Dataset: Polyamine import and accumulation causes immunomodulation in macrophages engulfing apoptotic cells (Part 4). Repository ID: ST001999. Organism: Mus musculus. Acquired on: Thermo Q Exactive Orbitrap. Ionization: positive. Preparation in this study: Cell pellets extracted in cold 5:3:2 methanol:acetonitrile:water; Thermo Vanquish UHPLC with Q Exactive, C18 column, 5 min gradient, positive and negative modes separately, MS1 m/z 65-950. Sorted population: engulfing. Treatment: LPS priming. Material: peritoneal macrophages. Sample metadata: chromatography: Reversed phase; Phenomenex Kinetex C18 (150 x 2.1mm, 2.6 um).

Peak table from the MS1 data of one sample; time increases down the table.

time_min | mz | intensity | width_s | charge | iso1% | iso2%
0.64 | 426.829 | 1.3e6 | 1 | - | - | -
0.64 | 82.027 | 1.2e6 | 3 | - | - | -
0.64 | 268.893 | 1.1e6 | 2 | - | - | -
0.64 | 416.821 | 1.1e6 | 1 | - | - | -
0.64 | 346.862 | 1.0e6 | 1 | - | - | -
0.64 | 292.872 | 8.3e5 | 1 | - | - | -
0.64 | 302.828 | 7.5e5 | 2 | - | - | -
0.64 | 197.101 | 7.2e5 | 2 | - | - | -
0.64 | 304.825 | 5.4e5 | 1 | - | - | -
0.64 | 246.867 | 4.6e5 | 2 | - | - | -
0.64 | 166.047 | 3.3e5 | 3 | - | - | -
0.64 | 125.032 | 3.0e5 | 3 | - | - | -
0.64 | 78.032 | 2.8e5 | 3 | - | - | -
0.64 | 138.052 | 2.5e5 | 4 | - | - | -
0.64 | 121.037 | 2.4e5 | 2 | - | - | -
0.64 | 216.207 | 9.6e5 | 2 | - | - | -
0.64 | 123.971 | 7.4e5 | 2 | - | - | -
0.64 | 114.893 | 5.8e5 | 2 | - | - | -
0.64 | 167.042 | 3.8e5 | 3 | - | - | -
0.64 | 79.990 | 3.7e5 | 2 | - | - | -
0.64 | 179.933 | 3.1e5 | 5 | - | - | -
0.64 | 152.068 | 2.9e5 | 3 | - | - | -
0.64 | 167.068 | 2.5e5 | 3 | - | - | -
0.65 | 142.900 | 1.4e6 | 5 | - | - | -
0.65 | 438.727 | 1.3e6 | 1 | - | - | -
0.65 | 170.165 | 1.3e6 | 1 | - | - | -
0.65 | 104.993 | 1.2e6 | 1 | - | - | -
0.65 | 154.880 | 1.1e6 | 4 | - | - | -
0.65 | 186.196 | 8.0e5 | 1 | - | - | -
0.65 | 135.003 | 7.5e5 | 1 | - | - | -
0.65 | 156.877 | 7.0e5 | 4 | - | - | -
0.65 | 191.040 | 4.9e5 | 2 | - | - | -
0.65 | 113.108 | 4.3e5 | 1 | - | - | -
0.65 | 434.689 | 1.5e6 | 4 | - | - | -
0.65 | 488.654 | 1.4e6 | 4 | - | - | -
0.65 | 552.800 | 1.3e6 | 2 | - | - | -
0.65 | 330.752 | 1.3e6 | 5 | - | - | -
0.65 | 322.963 | 1.2e6 | 1 | - | - | -
0.65 | 499.032 | 1.2e6 | 1 | - | - | -
0.65 | 434.886 | 1.1e6 | 2 | - | - | -
